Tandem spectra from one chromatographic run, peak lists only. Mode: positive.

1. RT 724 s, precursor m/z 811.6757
data = [(93.8668,12),(106.9469,11),(111.0431,11),(161.1011,11),(226.9479,26),(270.9860,41),(273.1743,10),(313.2713,11),(317.2067,11),(329.0258,29),(343.1315,11),(391.2450,11),(411.4490,14),(460.2680,11),(555.2197,36),(556.2206,27),(557.2202,12),(573.2952,11),(583.2517,100),(584.2561,53),(585.2507,28),(657.5337,16),(711.4923,10),(731.6176,10),(744.6105,17),(807.6138,11),(809.5315,27),(809.6304,11)]

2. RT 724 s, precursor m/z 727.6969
data = [(158.9666,22),(226.9470,26),(265.9822,26),(270.9932,20),(272.6958,28),(285.9230,20),(313.1794,21),(320.8587,35),(385.1841,27),(385.3404,21),(389.8451,25),(430.9211,36),(474.3975,26),(577.4809,20),(657.5594,43),(657.7112,21),(660.8737,26),(664.5924,20),(685.4367,93),(686.4365,100),(687.4496,31),(692.9150,25),(696.0139,30),(723.6337,85),(724.6279,85),(725.0256,20),(725.5366,31),(725.6267,47)]

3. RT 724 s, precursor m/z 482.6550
data = [(109.1163,28),(146.1170,31),(226.2472,32),(228.2268,28),(254.2812,29),(258.2832,38),(282.3177,32),(286.3134,28),(298.3523,35),(324.3589,38),(350.9524,29),(385.2232,30),(437.3225,33),(441.2969,27),(442.3048,33),(464.5171,89),(477.9317,30),(478.5844,27),(480.2573,26),(480.5123,100),(480.5461,79),(482.6585,32)]

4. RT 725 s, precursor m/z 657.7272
data = [(123.0908,7),(162.1080,8),(181.0699,11),(184.0702,9),(216.0868,8),(222.9911,8),(252.8792,9),(270.9739,8),(283.2635,7),(284.3007,8),(352.8901,7),(375.0946,8),(387.2966,100),(388.3011,36),(401.8761,8),(405.9148,8),(412.3460,8),(415.3232,11),(445.1177,7),(446.3807,8),(522.8572,7),(551.7682,8),(575.1364,9),(588.4493,9),(620.4317,8),(655.5942,10),(655.6475,10),(655.9427,7)]

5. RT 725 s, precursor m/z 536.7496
data = [(158.9593,38),(186.8911,53),(196.1312,48),(226.9498,42),(227.9566,43),(251.8898,48),(256.8275,50),(258.2710,56),(265.9629,79),(282.3180,73),(284.2994,85),(294.9395,43),(320.8820,45),(427.2253,39),(430.9429,49),(471.7905,67),(471.9520,39),(478.5391,40),(489.1812,41),(492.5405,51),(496.2965,41),(501.8572,40),(533.3600,41),(533.5423,44),(533.8438,48),(534.3301,85),(534.5595,100),(534.8199,44)]

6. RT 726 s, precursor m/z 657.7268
data = [(122.0986,14),(135.0524,5),(146.1171,5),(163.0466,5),(214.1490,5),(226.9484,10),(297.2812,5),(371.1664,5),(385.1883,5),(387.2981,100),(388.3026,16),(389.3091,5),(401.3111,5),(421.9689,5),(430.9261,5),(432.3812,6),(452.9470,5),(456.8326,6),(466.1909,5),(485.5614,5),(592.8107,6),(610.6003,5),(621.9262,6),(654.6036,6),(655.3893,7),(655.5276,9),(655.5980,6),(655.6722,7)]

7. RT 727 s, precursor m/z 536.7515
data = [(183.0430,38),(184.8890,38),(200.9532,44),(234.0926,34),(254.2816,39),(256.2632,52),(273.0707,37),(278.7985,40),(278.8782,33),(279.1408,34),(282.7259,52),(284.2961,100),(284.3351,37),(285.3011,48),(294.7411,36),(340.3547,37),(401.9349,34),(427.0728,40),(445.2182,35),(453.7872,47),(471.9092,35),(479.5472,42),(492.5464,79),(521.5519,34),(533.3597,35),(533.8338,43),(534.5541,43),(534.8266,35)]

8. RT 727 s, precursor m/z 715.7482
data = [(173.1528,8),(214.1519,8),(226.9482,7),(243.1749,7),(277.1862,7),(285.8593,9),(336.9458,7),(362.9255,8),(421.2212,7),(439.8313,9),(466.5326,9),(477.3711,7),(495.5695,10),(608.2132,7),(615.5333,8),(631.5245,100),(632.5310,34),(633.5377,12),(644.5552,50),(644.6781,7),(645.5580,8),(647.4495,7),(696.0145,8),(711.5890,7),(712.5811,11),(712.6208,8),(713.5889,15),(713.6946,11)]

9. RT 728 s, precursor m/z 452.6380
data = [(109.0643,43),(144.9983,38),(146.1194,64),(176.9329,39),(187.0405,40),(205.0010,39),(226.2592,49),(226.9516,41),(227.9563,53),(228.2658,39),(242.2943,70),(256.2630,100),(261.0212,39),(267.9719,47),(269.9395,43),(270.3254,51),(294.9417,54),(332.9326,47),(362.9238,56),(371.1606,41),(379.2054,38),(381.2151,39),(392.2767,59),(414.8097,48),(450.2369,44),(450.2954,42),(450.3724,39),(450.5122,38)]

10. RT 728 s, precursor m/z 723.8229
data = [(107.9658,14),(109.1017,8),(158.9666,14),(162.1142,9),(226.9531,14),(236.1487,9),(295.9479,8),(459.2654,9),(459.3822,10),(460.4017,36),(472.3985,11),(486.4140,100),(487.4187,20),(488.8920,11),(626.8030,8),(632.5297,15),(633.5291,12),(657.5533,25),(658.5573,24),(685.4336,66),(686.4347,35),(719.5920,20),(719.8136,11),(720.5248,10),(720.5939,29),(720.8120,11),(721.4701,15),(721.6151,17)]

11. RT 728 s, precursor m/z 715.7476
data = [(152.1205,7),(173.1461,5),(175.1351,5),(226.9501,11),(227.1999,5),(236.1518,6),(336.3066,6),(402.3104,6),(418.2166,6),(420.2103,7),(430.9213,11),(437.3100,5),(442.2211,7),(446.3051,5),(459.3175,9),(475.3730,6),(514.8796,5),(550.5295,5),(631.5275,100),(632.5242,45),(633.5346,7),(644.5571,47),(645.5572,12),(650.4192,6),(657.5255,6),(681.5330,8),(702.3272,7),(713.5841,14)]

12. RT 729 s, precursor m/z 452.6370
data = [(144.9841,37),(150.9352,37),(158.9693,38),(226.9453,100),(228.2628,44),(228.9580,41),(232.9068,39),(242.9856,37),(261.0219,54),(262.0222,44),(280.8955,38),(282.9735,45),(287.7531,36),(289.3619,39),(301.0807,41),(321.3953,46),(338.8990,45),(375.6688,62),(380.3807,37),(385.1532,43),(385.1838,50),(386.2435,44),(386.9829,38),(413.2594,58),(414.2631,38),(418.7217,37),(447.1053,50),(450.2114,37)]

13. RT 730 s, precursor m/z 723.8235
data = [(111.0809,6),(119.0841,9),(142.1187,8),(226.9474,13),(288.1650,7),(311.2815,7),(315.2327,8),(422.2551,7),(440.2822,7),(447.9303,8),(458.3830,24),(460.3994,25),(460.4904,7),(461.3958,9),(467.3387,9),(470.2811,7),(486.4148,100),(487.4170,42),(585.4410,8),(633.5292,21),(657.5464,21),(683.0104,8),(685.4330,42),(686.4438,17),(719.5988,7),(719.8259,12),(720.5916,13),(721.4601,11)]

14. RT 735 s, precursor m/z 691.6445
data = [(158.9699,11),(216.9274,12),(226.9518,18),(254.2821,13),(282.9361,13),(310.3021,11),(317.2027,11),(368.9991,13),(369.1979,12),(383.3153,11),(413.2625,13),(420.8826,14),(428.3928,18),(440.3980,13),(446.3831,20),(460.3983,100),(473.3875,11),(474.8996,15),(486.4376,15),(489.8814,13),(556.8681,11),(559.3170,14),(606.5231,12),(651.4031,11),(658.3994,13),(688.5302,17),(689.4872,22),(689.5064,22)]

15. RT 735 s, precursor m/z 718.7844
data = [(154.1274,5),(226.9500,17),(302.2040,5),(362.9228,7),(430.9048,6),(446.8816,7),(447.9019,9),(459.3513,5),(460.4018,6),(472.3961,5),(486.4135,27),(487.4156,5),(515.8832,6),(631.5255,100),(631.6353,7),(632.5266,32),(633.5298,5),(644.5619,15),(645.5601,11),(660.5249,5),(686.5409,6),(715.4592,5),(715.5593,10),(715.6113,7),(715.7955,5),(716.4852,9),(716.5596,11),(716.8053,8)]

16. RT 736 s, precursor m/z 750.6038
data = [(153.0596,9),(158.9618,9),(226.9489,17),(271.3114,8),(273.1794,10),(316.0883,10),(341.2622,10),(378.9000,11),(411.1187,9),(428.9378,9),(443.8886,11),(486.4127,8),(618.5223,9),(659.5607,11),(683.5620,21),(684.5846,12),(687.4170,9),(687.5787,10),(709.3806,100),(710.3867,38),(711.3799,75),(712.3839,12),(734.6679,10),(746.6241,14),(746.8478,36),(746.9680,12),(747.8482,15),(748.8430,14)]

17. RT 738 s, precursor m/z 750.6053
data = [(144.1113,5),(186.1252,5),(388.8531,5),(461.0425,5),(466.5432,8),(483.3948,5),(582.9946,5),(627.5227,5),(632.4219,5),(653.3324,5),(681.5101,5),(683.4386,5),(685.4323,6),(694.3581,6),(695.3441,5),(707.0146,6),(708.9100,5),(709.3792,100),(710.3846,46),(711.3835,38),(712.3785,23),(712.5117,5),(713.3856,9),(713.6328,5),(746.8541,8),(747.6029,7),(747.8447,17),(748.6019,7)]

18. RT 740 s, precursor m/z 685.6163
data = [(429.0957,33),(682.5963,38),(683.4333,38),(683.5685,100)]

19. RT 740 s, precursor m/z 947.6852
data = [(146.1151,5),(148.9257,6),(222.9589,5),(226.8859,5),(226.9521,14),(286.2100,5),(287.1230,5),(289.1385,9),(294.9487,5),(333.9439,5),(466.5416,7),(540.9007,5),(555.2379,7),(583.2497,7),(611.2905,5),(718.6326,6),(811.4645,100),(812.4631,37),(813.4642,16),(814.4550,9),(879.4521,33),(880.4544,8),(881.4537,6),(901.4312,16),(902.4304,7),(943.7783,5),(944.6188,5),(944.8287,5)]

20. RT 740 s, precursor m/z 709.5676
data = [(198.9982,6),(259.1354,7),(393.2600,7),(439.2028,24),(440.1980,9),(460.4072,6),(466.5252,8),(472.3687,6),(495.2670,100),(496.2731,32),(497.2772,22),(520.3135,6),(551.3309,59),(552.3357,22),(553.3281,9),(597.7785,7),(607.3839,24),(608.3944,17),(632.5269,8),(660.1038,6),(662.9133,6),(663.4525,54),(663.5577,8),(664.4545,40),(665.4648,9),(666.4669,6),(675.4980,7),(707.5566,7)]

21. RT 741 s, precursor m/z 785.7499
data = [(47.0664,10),(122.0753,9),(122.0961,100),(123.0930,18),(124.0895,13),(158.9611,9),(311.9320,7),(325.2365,12),(347.2508,8),(353.1749,9),(362.9273,7),(452.7746,8),(522.5789,7),(551.2472,11),(563.4675,67),(564.4702,20),(565.5012,7),(579.2869,13),(585.2500,7),(631.5149,9),(648.4237,8),(685.4331,9),(686.4431,15),(718.5970,13),(719.5952,15),(720.5957,9),(783.6214,10),(783.6433,8)]

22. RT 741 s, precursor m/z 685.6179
data = [(683.5679,100)]

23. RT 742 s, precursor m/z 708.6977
data = [(182.8014,3),(200.1283,3),(246.0853,3),(383.1413,5),(384.1397,3),(439.2021,41),(440.2037,11),(495.2666,100),(496.2691,32),(497.2695,8),(498.2658,3),(551.3296,62),(552.3331,23),(553.3307,5),(573.0591,3),(607.3927,30),(608.3968,6),(609.3971,5),(610.4127,3),(649.4174,3),(663.4554,82),(664.4594,45),(665.4607,9),(704.4320,3),(705.0640,3),(705.4671,3),(705.5838,3),(706.5174,3)]

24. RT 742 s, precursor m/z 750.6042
data = [(653.3090,3),(685.4374,14),(686.4444,4),(693.3442,5),(694.3445,2),(695.3578,3),(696.3602,3),(709.2982,3),(709.3826,100),(710.3857,35),(711.3823,45),(712.3846,21),(713.3883,7),(747.8480,3),(748.8555,3)]

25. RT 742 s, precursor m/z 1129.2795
data = [(147.0788,3),(200.9510,4),(226.9475,5),(352.9008,3),(354.9009,3),(362.9337,3),(430.9147,3),(440.9767,4),(463.2260,3),(463.4125,4),(465.0721,3),(466.5364,100),(466.9507,3),(467.4777,3),(467.5372,38),(468.5414,12),(469.2939,3),(559.4941,3),(673.6585,3),(696.1898,4),(796.5159,3),(808.9462,3),(811.4567,3),(811.5135,3),(812.4681,4),(915.7570,3),(950.5895,3),(1124.7573,3)]

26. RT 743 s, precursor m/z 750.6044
data = [(685.4337,18),(686.4355,8),(693.3447,5),(709.3820,100),(710.3834,47),(711.3807,59),(712.3834,18),(713.3857,5)]

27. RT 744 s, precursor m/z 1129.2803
data = [(216.9243,4),(226.9531,4),(242.2762,5),(294.9362,4),(352.8828,3),(362.9282,4),(379.9208,3),(430.9167,4),(461.3153,4),(464.5371,3),(466.5349,100),(467.5369,39),(468.5386,15),(469.3864,5),(470.4240,4),(472.2816,4),(498.9058,4),(575.1462,3),(624.8779,3),(685.4274,5),(702.8662,6),(852.6479,4),(858.9868,4),(912.5850,4),(991.7079,3),(1067.4071,3),(1108.0850,3),(1108.5818,4)]

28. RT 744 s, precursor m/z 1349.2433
data = [(226.9507,3),(430.9252,3),(514.8762,4),(532.9009,3),(570.8977,3),(589.0870,3),(661.1154,3),(684.8115,3),(685.3193,3),(685.4361,100),(685.9575,4),(686.4398,57),(687.4365,19),(687.5612,3),(687.6530,3),(688.4368,3),(690.8857,3),(700.5159,3),(704.4784,3),(726.4633,6),(811.4630,3),(839.8216,4),(880.4215,3),(902.4073,3),(1024.2207,3),(1040.7604,3),(1256.2679,3),(1347.7067,3)]

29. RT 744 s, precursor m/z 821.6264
data = [(135.0895,7),(157.0891,12),(157.1423,9),(158.9619,7),(160.1104,8),(161.0837,9),(161.1055,19),(162.1082,10),(162.1285,9),(164.1462,14),(268.9602,10),(284.9151,8),(315.0811,7),(352.2552,7),(362.9277,9),(430.9132,10),(489.3179,8),(555.2231,9),(618.4139,9),(659.1115,10),(684.7803,8),(685.4335,100),(685.5355,8),(686.4374,44),(687.4423,22),(718.5942,7),(813.4784,9),(818.5370,8)]

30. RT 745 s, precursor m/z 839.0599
data = [(134.9253,8),(141.8816,9),(147.0953,8),(158.9608,14),(162.1156,7),(173.0781,20),(174.0863,15),(174.1255,8),(179.1198,8),(205.0811,8),(226.9494,100),(227.9517,8),(294.9342,12),(362.9339,20),(364.9180,7),(430.9102,12),(431.9348,9),(498.8983,11),(566.8877,22),(581.2234,10),(583.2574,11),(634.8791,9),(636.8868,8),(669.4958,7),(702.8586,17),(704.5975,9),(819.6926,9),(837.4829,30)]

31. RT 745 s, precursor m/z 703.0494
data = [(158.9624,45),(197.9915,11),(226.9519,100),(228.9521,10),(289.1049,17),(294.9381,9),(331.1421,9),(348.0775,10),(362.9257,19),(370.1783,11),(430.9146,67),(439.2042,28),(495.2692,65),(496.2743,8),(498.9039,20),(551.3366,38),(566.8871,15),(607.3824,19),(633.4468,11),(634.8621,9),(663.4497,51),(665.9174,9),(699.4725,19),(699.6113,12),(699.8101,9),(699.9785,10),(700.5301,12),(701.4100,72)]

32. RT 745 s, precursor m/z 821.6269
data = [(69.0183,8),(146.1148,7),(157.0875,15),(158.9637,7),(160.1380,13),(161.1069,26),(162.1253,7),(163.1255,7),(226.9495,39),(269.0776,7),(359.2163,9),(394.7917,8),(430.9275,12),(498.9035,11),(515.4539,8),(535.4437,8),(550.9833,8),(631.5352,7),(670.5671,8),(685.4340,100),(686.4389,49),(687.4435,19),(687.5475,9),(753.4246,7),(754.4152,9),(811.4532,10),(818.6860,9),(818.7792,8)]

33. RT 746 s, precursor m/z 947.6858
data = [(226.9534,10),(232.9485,12),(270.9922,13),(283.1730,9),(283.2315,10),(284.1263,10),(284.2924,9),(288.2916,23),(498.9063,10),(555.2216,13),(574.0013,11),(583.2556,19),(607.3893,10),(650.1107,9),(657.5422,13),(663.4584,13),(664.4528,15),(685.4325,10),(809.8470,14),(811.4620,100),(812.4664,51),(813.4553,27),(879.4551,54),(880.4505,9),(881.4483,12),(901.4289,42),(903.4300,10),(904.4282,11)]

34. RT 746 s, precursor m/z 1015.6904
data = [(187.0544,11),(218.9185,11),(226.9512,39),(232.9495,13),(345.1362,11),(349.2961,11),(351.2050,14),(355.2464,14),(355.2858,18),(499.9131,11),(555.2213,15),(566.8884,14),(607.4532,12),(647.2255,12),(665.4573,11),(685.4285,19),(744.6017,13),(811.4593,100),(812.4645,34),(813.4734,19),(879.4426,65),(880.4489,13),(881.4551,18),(884.9492,11),(969.4144,12),(995.9846,11),(1011.7425,13),(1013.6927,16)]

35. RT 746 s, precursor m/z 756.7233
data = [(94.0640,5),(158.9645,9),(226.9529,11),(332.1530,5),(475.2219,4),(522.5979,4),(605.7821,4),(607.3820,4),(610.7679,4),(685.4350,47),(686.4393,40),(687.4415,9),(688.4421,5),(693.9062,5),(696.3393,4),(703.4308,5),(711.3780,77),(712.3820,100),(712.5174,7),(713.3875,48),(714.3873,10),(715.3797,5),(728.0011,5),(753.4196,19),(753.5189,6),(753.5805,5),(754.4246,12),(754.5829,5)]

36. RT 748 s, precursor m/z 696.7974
data = [(142.9640,4),(144.1009,4),(158.9589,4),(162.1121,7),(164.1151,3),(226.9507,10),(236.1492,4),(283.2642,3),(406.2465,4),(430.9145,4),(442.3921,4),(446.3799,4),(449.4086,5),(454.4378,3),(458.3813,4),(460.3978,100),(461.4021,35),(463.4340,5),(486.4126,5),(489.2327,4),(522.5464,4),(627.5098,3),(628.3923,4),(663.4468,6),(664.4545,5),(693.4146,4),(694.4952,5),(694.8062,4)]

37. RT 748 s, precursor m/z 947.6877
data = [(148.9225,8),(216.9177,8),(226.9473,14),(250.9332,8),(282.2805,9),(284.9142,9),(287.9921,8),(288.2927,11),(289.1384,8),(302.2274,9),(357.1630,9),(362.9331,8),(430.9070,8),(555.2219,12),(556.2161,10),(556.8823,8),(583.0255,9),(583.2521,8),(584.2489,12),(659.5895,8),(710.3643,8),(811.4576,100),(812.4622,55),(813.4552,16),(879.4457,15),(881.4588,10),(901.4352,9),(902.4409,9)]

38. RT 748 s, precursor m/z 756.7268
data = [(174.0150,4),(226.9506,7),(265.9609,6),(284.9569,3),(430.9061,5),(461.0361,3),(522.2509,3),(611.2925,3),(624.8447,5),(624.8809,4),(654.5352,4),(685.4361,23),(686.4348,17),(686.5912,3),(687.4543,6),(696.3715,5),(711.3770,44),(711.7877,3),(712.3807,100),(713.3849,37),(714.3896,13),(715.3845,5),(716.3854,3),(727.9938,3),(740.8052,4),(753.4114,15),(753.5895,6),(754.6673,6)]

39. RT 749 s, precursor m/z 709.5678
data = [(173.1109,5),(226.9506,6),(312.3002,4),(327.0801,4),(328.0750,4),(359.1293,4),(383.1389,6),(439.2067,29),(440.2041,5),(463.2184,5),(466.5339,4),(469.0521,4),(474.3828,7),(495.2641,100),(496.2696,37),(521.3292,4),(551.1439,5),(551.3275,31),(552.3282,23),(554.3460,6),(607.3851,6),(608.3932,5),(609.7696,4),(663.4519,67),(664.4558,40),(665.4587,8),(706.2986,4),(706.5385,5)]

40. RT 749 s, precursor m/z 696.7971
data = [(137.1344,4),(144.0992,7),(162.1408,4),(163.1228,4),(197.2082,5),(214.1489,3),(216.9169,4),(218.9211,4),(226.9475,6),(252.8695,4),(311.2994,6),(332.6824,4),(362.9250,6),(401.3095,6),(422.9012,4),(430.9115,8),(460.3993,100),(461.4004,25),(462.4075,8),(466.5302,5),(486.4124,6),(487.4120,4),(493.1230,4),(566.8868,5),(634.4432,4),(651.5162,4),(663.4443,4),(672.4640,4)]

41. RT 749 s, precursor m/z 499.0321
data = [(116.0551,4),(158.9618,19),(160.9674,6),(182.9192,5),(184.0431,5),(184.8835,4),(226.9498,100),(226.9875,4),(227.9534,4),(228.1638,6),(228.9790,4),(271.3112,4),(294.9341,8),(298.9749,4),(321.1313,6),(362.9239,15),(363.9340,4),(371.1625,5),(413.8299,5),(430.9140,6),(431.9187,4),(456.3089,4),(458.9331,5),(463.2698,6),(495.5610,7),(496.3936,4),(496.5639,11),(496.8005,5)]

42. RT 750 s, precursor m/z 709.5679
data = [(193.1013,7),(227.0090,19),(265.1090,7),(301.2534,6),(363.2769,7),(371.2624,8),(436.9765,8),(439.3174,14),(440.3143,11),(466.6518,12),(467.6643,10),(474.5030,7),(495.3942,47),(496.3972,49),(497.3940,7),(507.2667,7),(551.4717,27),(552.4743,14),(577.0936,7),(607.5527,22),(608.5521,10),(663.6293,100),(664.6292,53),(665.6350,28),(700.8740,7),(706.6011,10),(706.6622,7),(709.5664,23)]

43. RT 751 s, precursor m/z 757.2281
data = [(78.9895,5),(159.0112,8),(163.0744,7),(216.9865,6),(227.0090,13),(235.1972,5),(266.0317,5),(353.0003,11),(363.0231,9),(431.0280,9),(466.6536,6),(475.4990,7),(651.6426,6),(685.6132,10),(686.6199,9),(687.6096,6),(711.5740,13),(712.5712,100),(713.1602,6),(713.5718,43),(714.5789,18),(747.8436,6),(753.6012,10),(753.7948,6),(754.6275,9),(754.7325,6),(754.7839,11),(757.2242,21)]

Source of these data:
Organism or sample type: Cyanobacteria
Acquired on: maXis
Preparation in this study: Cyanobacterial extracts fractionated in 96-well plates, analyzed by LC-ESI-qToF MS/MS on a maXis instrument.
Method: LC-ESI-qToF MS/MS, maXis
Title: Cyanobacteria
MassIVE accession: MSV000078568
